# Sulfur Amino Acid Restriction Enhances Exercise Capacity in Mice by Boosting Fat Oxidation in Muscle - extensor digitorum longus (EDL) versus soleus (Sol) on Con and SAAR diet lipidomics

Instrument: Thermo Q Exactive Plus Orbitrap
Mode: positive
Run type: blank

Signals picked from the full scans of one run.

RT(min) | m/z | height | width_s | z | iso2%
17.05 | 554.905 | 5.6e4 | 17 | - | -
17.09 | 283.008 | 6.5e4 | 14 | - | -
17.09 | 812.706 | 6.2e4 | 23 | - | -
17.09 | 874.309 | 6.2e4 | 14 | - | -
17.12 | 792.669 | 1.5e5 | 18 | 1 | -
17.12 | 934.878 | 8.3e4 | 13 | - | -
17.16 | 846.291 | 1.9e5 | 8 | 1 | 50
17.16 | 605.550 | 6.8e4 | 10 | - | -
17.16 | 874.760 | 6.7e4 | 45 | - | -
17.16 | 508.456 | 6.1e4 | 34 | - | -
17.19 | 668.653 | 7.2e4 | 6 | - | -
17.19 | 640.549 | 5.6e4 | 6 | - | -
17.23 | 709.580 | 6.8e4 | 10 | - | -
17.23 | 279.231 | 6.6e4 | 9 | - | -
17.23 | 600.480 | 6.3e4 | 20 | - | -
17.26 | 823.506 | 1.4e5 | 7 | - | -
17.26 | 774.354 | 1.0e5 | 7 | - | -
17.26 | 795.472 | 9.9e4 | 11 | - | -
17.26 | 809.454 | 9.3e4 | 7 | - | -
17.26 | 334.185 | 6.8e4 | 42 | - | -
17.26 | 860.665 | 6.5e4 | 11 | - | -
17.26 | 767.582 | 6.2e4 | 23 | - | -
17.28 | 536.165 | 1.4e5 | 14 | - | -
17.28 | 610.184 | 9.4e4 | 70 | - | -
17.28 | 531.271 | 9.1e4 | 186 | - | -
17.28 | 515.412 | 6.1e4 | 16 | - | -
17.28 | 283.282 | 5.5e4 | 20 | - | -
17.28 | 602.353 | 5.3e4 | 11 | - | -
17.30 | 642.566 | 1.8e5 | 14 | - | -
17.30 | 621.628 | 1.7e5 | 16 | 1 | -
17.30 | 672.524 | 6.3e4 | 14 | - | -
17.30 | 367.375 | 5.9e4 | 18 | - | -
17.30 | 399.346 | 5.8e4 | 20 | - | -
17.33 | 874.309 | 8.3e4 | 18 | - | -
17.33 | 680.580 | 7.7e4 | 13 | - | -
17.33 | 380.336 | 5.6e4 | 24 | - | -
17.35 | 322.318 | 7.3e4 | 51 | - | -
17.35 | 966.866 | 6.8e4 | 13 | - | -
17.38 | 655.999 | 8.4e4 | 280 | - | -
17.38 | 284.330 | 7.1e4 | 66 | - | -
17.38 | 432.279 | 6.8e4 | 14 | - | -
17.38 | 733.664 | 6.7e4 | 25 | - | -
17.38 | 487.392 | 6.0e4 | 7 | - | -
17.38 | 280.263 | 5.3e4 | 6 | - | -
17.40 | 697.537 | 1.4e5 | 10 | - | -
17.40 | 658.997 | 1.1e5 | 345 | - | -
17.40 | 716.664 | 8.6e4 | 44 | - | -
17.40 | 675.554 | 6.0e4 | 10 | - | -
17.40 | 702.400 | 5.4e4 | 10 | - | -
17.45 | 712.678 | 1.1e5 | 14 | - | -
17.45 | 400.320 | 5.3e4 | 16 | - | -
17.45 | 551.503 | 4.6e4 | 10 | - | -
17.47 | 508.456 | 7.3e4 | 13 | - | -
17.49 | 920.310 | 9.8e4 | 8 | 1 | -
17.49 | 584.472 | 7.2e4 | 30 | - | -
17.49 | 363.310 | 6.2e4 | 18 | - | -
17.49 | 612.555 | 5.4e4 | 28 | - | -
17.52 | 256.263 | 7.1e4 | 95 | - | -
17.52 | 721.504 | 5.9e4 | 11 | - | -
17.54 | 280.162 | 9.8e4 | 216 | - | -
17.54 | 752.074 | 5.7e4 | 20 | - | -
17.56 | 556.529 | 1.2e5 | 13 | - | -
17.59 | 699.638 | 7.9e4 | 150 | - | -
17.61 | 553.893 | 1.9e5 | 421 | - | -
17.61 | 924.858 | 1.2e5 | 11 | - | -
17.63 | 647.557 | 1.7e5 | 8 | 1 | -
17.63 | 726.659 | 1.5e5 | 11 | 1 | -
17.63 | 738.659 | 7.0e4 | 7 | - | -
17.63 | 386.380 | 6.5e4 | 11 | - | -
17.63 | 962.909 | 6.4e4 | 7 | - | -
17.66 | 964.712 | 5.1e4 | 17 | - | -
17.68 | 764.759 | 7.0e4 | 32 | - | -
17.68 | 697.660 | 5.4e4 | 8 | - | -
17.70 | 684.562 | 1.1e5 | 212 | - | -
17.70 | 767.582 | 6.3e4 | 8 | - | -
17.75 | 432.280 | 6.7e4 | 11 | - | -
17.77 | 702.400 | 6.2e4 | 18 | - | -
17.80 | 806.620 | 1.6e5 | 23 | 1 | -
17.80 | 696.686 | 1.0e5 | 7 | - | -
17.80 | 722.525 | 8.3e4 | 13 | - | -
17.80 | 272.258 | 6.7e4 | 11 | - | -
17.80 | 299.163 | 5.7e4 | 13 | - | -
17.82 | 544.508 | 2.4e5 | 11 | 1 | -
17.82 | 705.498 | 2.4e5 | 17 | 1 | -
17.82 | 823.505 | 1.1e5 | 10 | - | -
17.82 | 273.257 | 9.5e4 | 23 | - | -
17.82 | 708.027 | 7.7e4 | 31 | - | -
17.82 | 408.367 | 6.5e4 | 27 | - | -
17.85 | 820.847 | 7.6e4 | 20 | - | -
17.87 | 744.592 | 1.4e5 | 11 | 1 | -
17.87 | 694.599 | 1.1e5 | 13 | - | -
17.87 | 860.665 | 6.5e4 | 35 | - | -
17.89 | 670.598 | 1.6e5 | 15 | - | -
17.89 | 795.707 | 8.6e4 | 117 | - | -
17.89 | 778.590 | 7.1e4 | 17 | - | -
17.89 | 791.341 | 6.9e4 | 41 | - | -
17.89 | 266.255 | 6.7e4 | 39 | - | -
17.89 | 337.329 | 6.0e4 | 11 | - | -
17.89 | 752.537 | 5.8e4 | 14 | - | -
17.89 | 462.305 | 5.8e4 | 8 | - | -
17.92 | 528.410 | 6.1e4 | 51 | - | -
17.92 | 498.399 | 5.7e4 | 13 | - | -
17.92 | 263.236 | 5.6e4 | 28 | - | -
17.94 | 400.320 | 6.9e4 | 37 | - | -
17.94 | 394.352 | 5.9e4 | 13 | - | -
17.96 | 675.676 | 1.0e5 | 234 | - | -
17.96 | 508.456 | 6.4e4 | 20 | - | -
17.99 | 334.185 | 8.0e4 | 41 | - | -
17.99 | 360.207 | 7.6e4 | 30 | - | -
17.99 | 550.217 | 7.5e4 | 93 | - | -
17.99 | 430.258 | 7.5e4 | 61 | - | -
17.99 | 414.269 | 6.4e4 | 21 | - | -
17.99 | 767.582 | 6.2e4 | 7 | - | -
17.99 | 363.310 | 6.2e4 | 11 | - | -
18.01 | 783.453 | 2.2e5 | 6 | - | -
18.01 | 277.179 | 7.3e4 | 66 | - | -
18.03 | 696.613 | 7.4e4 | 11 | - | -
18.03 | 874.760 | 6.6e4 | 8 | - | -
18.03 | 876.801 | 5.2e4 | 11 | - | -
18.06 | 671.328 | 6.7e4 | 31 | - | -
18.08 | 453.224 | 7.8e4 | 151 | - | -
18.08 | 864.872 | 7.2e4 | 10 | - | -
18.08 | 399.357 | 7.2e4 | 30 | - | -
18.08 | 822.753 | 5.8e4 | 10 | - | -
18.08 | 383.330 | 5.3e4 | 10 | - | -
18.10 | 795.473 | 2.4e5 | 14 | 1 | -
18.10 | 754.692 | 1.2e5 | 16 | - | -
18.10 | 659.626 | 6.0e4 | 13 | - | -
18.10 | 733.665 | 5.7e4 | 10 | - | -
18.13 | 704.656 | 7.4e4 | 45 | - | -
18.15 | 584.561 | 2.1e5 | 13 | 1 | -
18.15 | 766.691 | 7.3e4 | 13 | - | -
18.15 | 774.539 | 6.8e4 | 35 | - | -
18.15 | 552.483 | 6.3e4 | 17 | - | -
18.15 | 965.862 | 6.1e4 | 13 | - | -
18.15 | 567.572 | 6.0e4 | 10 | - | -
18.15 | 712.643 | 5.3e4 | 8 | - | -
18.17 | 609.581 | 1.6e5 | 11 | - | -
18.17 | 702.401 | 8.0e4 | 21 | - | -
18.17 | 904.692 | 7.0e4 | 27 | - | -
18.17 | 716.550 | 6.3e4 | 38 | - | -
18.20 | 940.879 | 2.0e5 | 11 | 1 | -
18.20 | 626.607 | 9.0e4 | 14 | - | -
18.20 | 716.664 | 5.8e4 | 21 | - | -
18.22 | 724.714 | 1.1e5 | 10 | - | -
18.22 | 680.689 | 1.0e5 | 10 | - | -
18.22 | 664.643 | 9.7e4 | 135 | - | -
18.22 | 696.686 | 8.8e4 | 18 | - | -
18.22 | 386.341 | 8.7e4 | 28 | - | -
18.22 | 923.852 | 8.5e4 | 10 | - | -
18.24 | 828.717 | 6.1e4 | 28 | - | -
18.24 | 848.767 | 5.3e4 | 13 | - | -
18.27 | 600.467 | 6.8e4 | 66 | - | -
18.29 | 736.644 | 1.4e5 | 13 | - | -
18.29 | 696.648 | 8.6e4 | 22 | - | -
18.29 | 266.283 | 6.6e4 | 28 | - | -
18.29 | 780.707 | 6.6e4 | 10 | - | -
18.31 | 701.024 | 8.8e4 | 98 | - | -
18.31 | 272.185 | 8.1e4 | 35 | - | -
18.31 | 383.330 | 7.1e4 | 17 | - | -
18.31 | 589.947 | 6.9e4 | 15 | - | -
18.31 | 532.438 | 6.8e4 | 15 | - | -
18.31 | 707.404 | 6.1e4 | 11 | - | -
18.31 | 444.331 | 5.9e4 | 41 | - | -
18.31 | 551.503 | 5.9e4 | 14 | - | -
18.34 | 698.629 | 1.6e5 | 15 | - | -
18.34 | 399.357 | 6.9e4 | 11 | - | -
18.34 | 322.318 | 6.8e4 | 15 | - | -
18.34 | 394.352 | 5.6e4 | 15 | - | -
18.36 | 671.608 | 7.2e4 | 37 | - | -
18.36 | 808.736 | 5.3e4 | 14 | - | -
18.38 | 879.568 | 1.2e5 | 11 | - | -
18.38 | 627.462 | 8.6e4 | 11 | - | -
18.38 | 572.539 | 8.2e4 | 13 | - | -
18.38 | 647.422 | 6.7e4 | 63 | - | -
18.38 | 851.535 | 5.9e4 | 8 | - | -
18.41 | 724.644 | 1.0e5 | 15 | - | -
18.41 | 438.226 | 9.5e4 | 225 | - | -
18.41 | 256.263 | 8.2e4 | 49 | - | -
18.41 | 866.554 | 8.0e4 | 14 | - | -
18.41 | 552.483 | 6.3e4 | 8 | - | -
18.45 | 638.570 | 6.3e4 | 14 | - | -
18.45 | 600.556 | 6.0e4 | 11 | - | -
18.48 | 479.481 | 7.9e4 | 13 | - | -
18.48 | 533.887 | 7.3e4 | 59 | - | -
18.48 | 684.395 | 5.5e4 | 17 | - | -
18.50 | 666.599 | 2.3e5 | 7 | - | -
18.50 | 794.721 | 1.0e5 | 53 | - | -
18.50 | 432.279 | 6.3e4 | 24 | - | -
18.50 | 710.024 | 6.2e4 | 8 | - | -
18.50 | 726.706 | 5.2e4 | 13 | - | -
18.52 | 931.915 | 2.1e5 | 10 | 1 | -
18.52 | 875.212 | 7.4e4 | 10 | - | -
18.52 | 749.077 | 6.1e4 | 22 | - | -
18.55 | 522.524 | 1.9e5 | 13 | 1 | -
18.55 | 782.723 | 8.9e4 | 20 | - | -
18.55 | 269.099 | 6.0e4 | 8 | - | -
18.55 | 361.326 | 5.8e4 | 11 | - | -
18.57 | 614.570 | 8.1e4 | 39 | - | -
18.57 | 913.868 | 7.9e4 | 28 | - | -
